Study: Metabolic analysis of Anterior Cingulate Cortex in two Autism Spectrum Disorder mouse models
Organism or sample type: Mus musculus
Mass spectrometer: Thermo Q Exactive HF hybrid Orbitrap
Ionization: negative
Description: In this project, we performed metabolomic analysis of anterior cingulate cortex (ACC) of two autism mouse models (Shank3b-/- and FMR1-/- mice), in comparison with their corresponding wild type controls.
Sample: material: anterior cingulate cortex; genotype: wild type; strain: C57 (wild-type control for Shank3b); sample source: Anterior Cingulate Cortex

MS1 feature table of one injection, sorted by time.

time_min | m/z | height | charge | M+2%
14.99 | 388.2779 | 6.2e5 | - | -
14.99 | 277.0515 | 6.2e5 | - | -
14.99 | 445.2411 | 5.2e5 | - | -
14.99 | 174.0245 | 5.1e5 | - | -
14.99 | 531.2954 | 4.7e5 | - | -
14.99 | 151.0233 | 4.5e5 | - | -
14.99 | 267.0144 | 4.1e5 | - | -
14.99 | 135.8952 | 3.4e5 | - | -
14.99 | 201.8596 | 3.3e5 | - | -
14.99 | 144.0334 | 2.6e5 | - | -
15.01 | 158.9393 | 1.2e6 | - | -
15.01 | 458.2763 | 1.2e6 | - | -
15.01 | 260.0465 | 1.1e6 | - | -
15.01 | 118.9246 | 1.1e6 | - | -
15.01 | 234.0429 | 1.0e6 | - | -
15.01 | 429.2818 | 8.7e5 | - | -
15.01 | 229.9426 | 8.4e5 | - | -
15.01 | 457.2791 | 8.3e5 | - | -
15.01 | 428.2847 | 8.1e5 | - | -
15.01 | 133.0097 | 7.9e5 | - | -
15.01 | 209.0429 | 7.9e5 | - | -
15.01 | 889.7247 | 7.0e5 | 1 | -
15.01 | 195.0273 | 6.8e5 | - | -
15.01 | 342.2708 | 6.8e5 | - | -
15.01 | 646.4274 | 6.7e5 | - | -
15.01 | 177.0166 | 6.5e5 | - | -
15.01 | 197.0229 | 6.3e5 | - | -
15.01 | 208.0467 | 5.6e5 | - | -
15.01 | 145.0297 | 5.4e5 | - | -
15.01 | 114.9345 | 5.4e5 | - | -
15.01 | 675.4885 | 5.3e5 | - | -
15.01 | 679.4463 | 4.7e5 | - | -
15.01 | 537.2338 | 4.3e5 | - | -
15.01 | 401.2896 | 4.3e5 | - | -
15.01 | 175.0208 | 4.2e5 | - | -
15.01 | 173.9552 | 4.1e5 | - | -
15.01 | 563.1607 | 4.0e5 | - | -
15.01 | 246.0626 | 4.0e5 | - | -
15.01 | 223.0191 | 3.9e5 | - | -
15.01 | 377.2359 | 3.9e5 | - | -
